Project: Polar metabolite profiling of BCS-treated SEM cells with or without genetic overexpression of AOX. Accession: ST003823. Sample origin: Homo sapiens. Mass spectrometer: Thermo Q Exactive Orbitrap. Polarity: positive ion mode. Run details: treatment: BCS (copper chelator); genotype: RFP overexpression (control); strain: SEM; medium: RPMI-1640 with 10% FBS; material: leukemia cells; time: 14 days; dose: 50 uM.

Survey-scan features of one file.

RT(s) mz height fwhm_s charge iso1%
530 74.096 1.5e6 6 - -
531 441.160 3.1e7 10 1 21
531 118.086 2.2e6 16 - -
531 189.196 1.4e6 24 1 14
531 251.123 9.8e5 13 1 11
531 280.091 7.6e5 9 1 21
533 104.107 1.4e7 16 1 6
534 258.109 1.1e8 10 1 9
534 74.096 1.5e6 31 - -
534 129.066 1.1e6 10 - -
534 249.107 7.5e5 34 - -
534 442.126 6.7e5 4 - -
536 165.087 1.5e7 25 - -
536 126.022 1.3e7 4 - -
536 156.076 9.2e6 24 1 6
536 90.055 8.6e6 13 1 4
536 94.062 3.3e6 9 - -
536 232.042 2.4e6 7 - -
536 118.079 1.8e6 19 - -
536 230.026 7.7e5 7 - -
536 164.084 7.6e5 22 - -
536 231.097 6.8e5 10 - -
536 110.071 6.5e5 21 - -
537 333.085 5.2e7 35 1 11
537 336.088 6.1e6 35 1 11
537 666.128 2.5e6 12 1 24
537 345.054 7.2e5 9 - -
539 337.029 6.6e6 15 1 16
539 192.050 6.3e6 15 1 7
539 174.039 3.3e6 16 1 6
539 95.012 2.6e6 4 - -
539 210.060 1.4e6 19 - -
539 323.093 8.9e5 13 - -
539 148.003 7.3e5 16 - -
540 126.022 3.0e7 10 1 2
540 251.036 2.5e6 10 1 4
540 368.080 2.4e6 18 - -
540 319.019 2.1e6 18 1 14
540 373.035 1.0e6 22 1 16
540 333.568 8.8e5 6 - -
